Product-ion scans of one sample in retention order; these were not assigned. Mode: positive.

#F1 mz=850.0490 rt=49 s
> 50 %: [808.003]
10–50 %: [675.988, 809.007, 850.048]
≤ 10 %: [216.966, 227.921, 245.933, 246.910, 299.913, 319.960, 416.933, 429.938, 471.956, 501.003, 563.965, 655.981, 809.072, 809.995]

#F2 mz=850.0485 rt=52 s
> 50 %: [808.004]
10–50 %: [675.983, 809.007, 850.061]
≤ 10 %: [261.959, 297.931, 328.967, 368.994, 411.943, 431.944, 451.991, 461.001, 524.943, 563.958, 583.994, 655.982, 676.973, 693.989]

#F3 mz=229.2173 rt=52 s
> 50 %: [229.220]
10–50 %: [97.099, 111.115, 159.147, 172.140, 177.150, 186.954]

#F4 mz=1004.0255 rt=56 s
> 50 %: [943.994]
10–50 %: [229.074, 285.175, 945.002, 945.998]
≤ 10 %: [83.058, 257.141, 403.111, 509.908, 533.390, 635.129, 685.757, 749.464, 808.604, 901.080, 907.019, 921.973, 945.954]

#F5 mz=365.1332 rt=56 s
> 50 %: [167.070, 212.045, 303.138, 317.147, 317.199, 326.028, 331.228, 339.219, 340.214, 345.146, 359.254]
10–50 %: [139.147, 248.061, 305.247, 325.109, 330.170, 342.154, 363.219]

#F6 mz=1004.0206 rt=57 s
> 50 %: [944.002]
10–50 %: [197.083, 944.995]
≤ 10 %: [163.047, 293.174, 297.164, 313.206, 329.200, 332.951, 457.901, 480.892, 495.151, 497.225, 565.983, 791.655, 858.761, 943.325, 946.003]

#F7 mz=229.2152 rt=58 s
> 50 %: [229.213]
10–50 %: [87.078, 97.071, 102.090, 109.100, 117.091, 121.100, 145.124, 159.971, 175.108, 210.187]
≤ 10 %: [89.058, 116.002, 172.001, 187.166, 226.066]

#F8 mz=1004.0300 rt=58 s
> 50 %: [943.993]
10–50 %: [80.951, 84.081, 311.183, 321.935, 351.209, 561.121, 615.943, 621.418, 945.005, 946.002]
≤ 10 %: [519.335, 621.904, 629.210, 677.396, 706.378, 748.594, 922.007]

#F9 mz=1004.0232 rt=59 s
> 50 %: [943.998]
10–50 %: [276.982, 294.174, 333.063, 345.236, 771.399, 943.907, 944.998]
≤ 10 %: [277.098, 332.151, 344.938, 355.097, 453.975, 613.942, 677.988, 817.412, 929.857, 945.990]

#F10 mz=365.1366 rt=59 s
> 50 %: [365.139]
10–50 %: [134.999, 167.071, 171.133, 187.130, 195.058, 233.065, 257.104, 267.254, 278.106, 279.158, 299.187, 300.130, 303.232, 311.064, 324.156, 337.166, 363.253]

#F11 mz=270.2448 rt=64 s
> 50 %: [229.215]
10–50 %: [97.065, 102.052, 103.077, 121.102, 123.112, 153.133, 170.114, 171.132, 193.198, 211.057, 211.091, 211.206, 212.204, 230.217, 233.223, 243.223, 247.223]

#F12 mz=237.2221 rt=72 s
> 50 %: [89.060, 179.144]
10–50 %: [121.099, 201.099, 233.001]

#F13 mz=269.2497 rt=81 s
> 50 %: [229.217]
10–50 %: [83.083, 85.099, 129.093, 153.122, 163.141, 185.161, 209.114, 209.187, 211.201, 217.192, 227.195, 230.221, 247.221, 251.237, 253.254]
≤ 10 %: [191.164, 247.870]

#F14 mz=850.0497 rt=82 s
> 50 %: [807.996]
10–50 %: [675.982, 808.995, 850.046]
≤ 10 %: [247.927, 311.192, 319.942, 349.984, 411.942, 452.948, 481.984, 543.967, 543.993, 563.963, 583.976, 655.982, 676.999, 810.001]

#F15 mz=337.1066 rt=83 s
> 50 %: [179.176, 231.135, 274.262, 293.175, 311.184, 335.125, 335.205]
10–50 %: [254.111, 276.207, 314.129, 335.178]

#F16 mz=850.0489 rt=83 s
> 50 %: [808.002]
10–50 %: [809.008, 850.058]
≤ 10 %: [164.959, 226.995, 234.959, 271.939, 299.931, 319.933, 328.956, 352.970, 359.936, 392.954, 543.964, 544.957, 563.964, 655.989, 675.997]

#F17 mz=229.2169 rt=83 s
> 50 %: [86.096, 103.075, 139.014, 181.952, 205.016, 210.149]

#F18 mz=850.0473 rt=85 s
> 50 %: [808.000]
10–50 %: [675.981, 808.999, 850.048]
≤ 10 %: [245.939, 248.914, 297.943, 319.937, 340.929, 359.945, 391.929, 429.940, 480.984, 523.958, 543.974, 563.958, 655.992, 677.003]

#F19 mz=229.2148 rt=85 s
> 50 %: [229.211]
10–50 %: [104.075, 154.091, 211.091, 213.079, 213.114, 216.993]
≤ 10 %: [89.059, 213.190]

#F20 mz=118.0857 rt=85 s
> 50 %: [118.084]
10–50 %: [79.502]
≤ 10 %: [99.045]

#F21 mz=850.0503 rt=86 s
> 50 %: [807.994]
10–50 %: [563.958, 850.041]
≤ 10 %: [231.916, 245.934, 299.922, 411.933, 431.958, 432.931, 462.002, 472.941, 523.957, 543.970, 675.986, 694.004, 695.982, 809.013, 810.027]

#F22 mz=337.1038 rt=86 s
> 50 %: [337.101]
10–50 %: [259.175, 277.207]
≤ 10 %: [80.947, 252.089, 289.174, 311.181, 311.207, 313.147, 318.289, 333.753, 335.186, 335.250]

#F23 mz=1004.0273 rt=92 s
> 50 %: [943.992]
10–50 %: [192.025, 922.085, 945.004]
≤ 10 %: [84.911, 215.091, 293.176, 308.921, 311.191, 540.687, 673.140, 677.981, 709.360, 738.022, 752.948, 921.984, 944.095, 945.972]

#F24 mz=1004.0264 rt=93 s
> 50 %: [943.989]
10–50 %: [519.384, 944.984, 945.018]
≤ 10 %: [265.126, 284.956, 314.079, 329.198, 338.197, 361.039, 422.763, 467.156, 507.347, 536.395, 767.131, 904.860, 946.006, 947.020]

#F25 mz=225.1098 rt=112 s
> 50 %: [96.094, 127.072, 191.163, 203.054, 207.133, 207.173, 209.188, 211.204]
10–50 %: [123.117, 178.994, 200.971, 207.207]

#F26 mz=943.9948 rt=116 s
> 50 %: [943.992]
≤ 10 %: [342.911, 453.118, 462.072, 476.242, 501.171, 507.230, 538.958, 772.678, 924.348]

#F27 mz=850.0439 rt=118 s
> 50 %: [807.997]
10–50 %: [675.977, 809.012, 850.049]
≤ 10 %: [225.931, 236.962, 245.932, 286.178, 299.928, 319.936, 359.223, 543.950, 544.942, 563.961, 594.038, 655.957, 655.990, 695.984]

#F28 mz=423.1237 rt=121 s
> 50 %: [123.044, 139.035, 291.083]
10–50 %: [102.062, 165.053, 185.077, 197.014, 221.083, 223.095, 235.063, 249.112, 277.099, 313.193, 332.229, 334.195, 359.211, 405.089, 405.130]

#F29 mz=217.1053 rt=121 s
> 50 %: [217.105]
10–50 %: [171.132, 182.091, 183.098]
≤ 10 %: [183.079]

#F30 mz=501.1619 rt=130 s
> 50 %: [501.163]
10–50 %: [251.134]
≤ 10 %: [203.052, 225.106, 291.205, 300.192, 309.175, 317.088, 326.165, 341.166, 343.852, 349.051, 365.143, 398.017, 417.213]

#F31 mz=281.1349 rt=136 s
> 50 %: [281.132]
10–50 %: [111.082, 153.091, 171.133, 193.928, 195.031, 195.108, 196.950, 201.011, 217.079, 221.120, 228.106, 241.221, 263.125, 264.119, 268.023, 279.124, 279.207]

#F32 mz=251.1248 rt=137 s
> 50 %: [251.128]
10–50 %: [99.081, 175.037, 193.141]
≤ 10 %: [111.076, 133.972, 175.145, 193.119, 205.042, 233.135]

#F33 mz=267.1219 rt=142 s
> 50 %: [249.111]
10–50 %: [109.065, 119.090, 159.045, 159.081, 187.076, 187.107, 189.059, 189.086, 190.129, 205.090, 207.094, 216.077, 223.105, 233.201, 248.880, 250.113]
≤ 10 %: [237.107]

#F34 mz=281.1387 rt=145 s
> 50 %: [95.089, 97.058, 109.101, 145.064, 165.062, 167.136, 257.136, 279.115]
10–50 %: [125.130, 135.080, 157.102, 181.032, 208.180, 217.068, 235.049, 263.135, 263.161, 263.237]

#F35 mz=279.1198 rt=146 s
> 50 %: [279.118]
10–50 %: [123.119, 149.026, 179.032, 191.085, 217.103, 253.256, 277.100, 277.230]

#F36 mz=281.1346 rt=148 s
> 50 %: [281.133]
10–50 %: [149.089, 149.130, 165.125, 191.101, 205.087, 209.072, 219.103, 221.230, 231.208, 237.105, 245.212, 255.119, 263.226, 265.125, 276.149, 279.103, 279.220]

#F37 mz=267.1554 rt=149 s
> 50 %: [249.114, 267.152]
10–50 %: [159.075, 171.083, 187.067, 247.042, 250.113]
≤ 10 %: [95.090, 127.072, 151.074, 172.010, 188.086, 204.085, 212.083, 219.092, 227.185, 250.136, 251.124]

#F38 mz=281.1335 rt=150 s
> 50 %: [95.049, 187.108, 257.090, 265.140, 281.132]
10–50 %: [85.096, 97.028, 127.147, 149.029, 185.197, 199.181, 213.188, 217.187, 229.995, 262.051, 263.234, 265.255, 279.231]

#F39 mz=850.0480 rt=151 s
> 50 %: [808.000]
10–50 %: [675.978, 809.005, 850.050]
≤ 10 %: [165.948, 233.974, 245.934, 246.933, 249.899, 269.093, 299.936, 300.928, 339.956, 451.950, 523.953, 563.957, 627.972, 811.026]

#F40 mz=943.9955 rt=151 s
> 50 %: [943.996]
10–50 %: [241.015, 291.083, 483.176, 484.180]
≤ 10 %: [95.007, 262.914, 377.985, 422.076, 451.167, 456.978, 501.164, 599.192, 600.164, 624.217, 655.029, 678.018, 780.210]

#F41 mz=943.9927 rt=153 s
> 50 %: [483.178, 943.994]
10–50 %: [235.055, 478.228, 484.190]
≤ 10 %: [183.068, 273.113, 281.114, 287.124, 291.079, 371.045, 373.020, 486.203, 545.122, 595.094, 605.226, 675.322, 701.126]

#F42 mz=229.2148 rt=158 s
> 50 %: [229.218]
10–50 %: [85.101, 169.077, 213.115, 221.208]
≤ 10 %: [97.060]

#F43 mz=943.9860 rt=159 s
> 50 %: [943.983]
10–50 %: [177.091, 329.147, 476.903]
≤ 10 %: [274.095, 287.118, 302.188, 303.126, 347.157, 372.124, 393.121, 393.180, 415.055, 423.122, 457.088, 475.067, 491.073, 517.228]

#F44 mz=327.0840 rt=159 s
> 50 %: [175.038]
10–50 %: [163.037, 163.073, 210.096, 219.094, 231.045, 231.146, 253.038, 265.094, 266.066, 285.267, 286.276, 309.051, 309.097, 317.199, 325.204, 325.232, 325.274]

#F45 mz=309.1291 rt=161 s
> 50 %: [165.069, 179.110, 186.087, 191.117, 208.088, 221.227, 249.158, 285.075, 289.168, 307.091, 307.146, 307.276]
10–50 %: [211.073, 234.094, 244.088, 245.236, 279.060]

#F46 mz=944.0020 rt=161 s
> 50 %: [943.996]
10–50 %: [267.129, 267.156]
≤ 10 %: [137.061, 249.111, 331.139, 369.210, 441.072, 508.130, 537.088, 545.964, 573.135, 599.217, 601.047, 605.232, 622.042, 651.179, 941.342]

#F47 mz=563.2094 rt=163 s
> 50 %: [563.207]
10–50 %: [121.058, 134.992, 205.076, 206.022, 223.089, 234.076, 272.070, 285.168, 318.011, 319.996, 321.130, 347.115, 365.081, 365.108, 389.277, 500.108, 506.304]

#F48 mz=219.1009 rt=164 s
> 50 %: [219.105]
10–50 %: [157.067, 159.083, 176.091, 189.096, 201.085]
≤ 10 %: [113.062, 174.064, 191.118]

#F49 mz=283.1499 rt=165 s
> 50 %: [283.150]
10–50 %: [93.071, 114.125, 181.055, 190.113, 199.160, 205.121, 220.145, 221.077, 239.119, 243.231, 244.146, 251.128, 252.238, 265.138, 267.162]
≤ 10 %: [207.212, 266.240]

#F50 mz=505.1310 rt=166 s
> 50 %: [505.136]
10–50 %: [140.075, 147.075, 151.037, 248.173, 307.117, 311.188, 394.231, 443.170, 503.096]
≤ 10 %: [219.024, 242.008, 257.059, 277.205, 293.152, 293.174, 338.105, 459.116]

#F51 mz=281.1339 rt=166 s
> 50 %: [127.037, 145.101, 154.094, 155.106, 178.996, 185.160, 194.157, 201.046, 223.094, 234.129, 235.207, 237.222, 257.085, 259.118, 263.050, 279.125, 279.156]
10–50 %: [233.121]

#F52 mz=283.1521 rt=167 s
> 50 %: [283.151]
10–50 %: [139.113, 152.075, 183.147, 195.178, 205.198, 209.107, 225.205, 243.205, 244.225, 247.130, 251.117, 256.013, 259.110, 263.100, 265.173, 266.144, 267.086]

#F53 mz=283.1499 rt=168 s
> 50 %: [243.230, 283.149]
10–50 %: [85.099, 91.056, 123.041, 179.107, 179.175, 183.099, 185.144, 191.076, 209.076, 225.118, 225.218, 247.090, 251.135, 266.256, 281.126, 281.158]

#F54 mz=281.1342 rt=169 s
> 50 %: [97.102, 265.250]
10–50 %: [111.068, 123.040, 130.009, 151.041, 165.094, 167.086, 182.034, 197.057, 221.184, 225.093, 234.947, 235.207, 244.139, 263.232, 270.207, 279.139]

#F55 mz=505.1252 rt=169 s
> 50 %: [163.051, 237.118, 248.141, 275.109, 283.172, 285.111, 295.128, 297.137, 303.101, 307.136, 317.188, 324.110, 376.116, 443.173, 445.170]
10–50 %: [249.109, 306.137, 503.211]

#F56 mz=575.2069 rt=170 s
> 50 %: [575.203]
10–50 %: [249.110]
≤ 10 %: [163.064, 181.089, 181.116, 195.030, 197.081, 201.076, 239.028, 267.129, 287.051, 291.121, 299.050, 323.151, 329.191, 394.184, 422.014, 573.180]

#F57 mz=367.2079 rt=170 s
> 50 %: [166.061, 168.072, 209.109, 219.138, 250.121, 291.040, 316.190, 349.182, 365.127, 365.195]
10–50 %: [169.062, 291.089, 309.222, 319.150, 331.808, 339.092, 339.213, 365.160]

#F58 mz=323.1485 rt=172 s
> 50 %: [303.183, 323.147]
10–50 %: [141.067, 153.049, 154.916, 181.046, 183.141, 223.128, 249.108, 265.254, 266.105, 277.985, 280.939, 283.258, 299.039, 304.167, 319.153]
≤ 10 %: [199.829]

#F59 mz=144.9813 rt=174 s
> 50 %: [144.983]
10–50 %: [121.966, 126.098, 128.068]
≤ 10 %: [131.959]

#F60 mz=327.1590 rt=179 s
> 50 %: [295.139, 325.201, 327.163]
10–50 %: [103.036, 153.095, 158.073, 163.073, 167.065, 168.059, 175.113, 182.139, 192.015, 203.106, 231.129, 285.046, 296.223, 311.065, 325.283]

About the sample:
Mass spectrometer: maXis
Run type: blank
Data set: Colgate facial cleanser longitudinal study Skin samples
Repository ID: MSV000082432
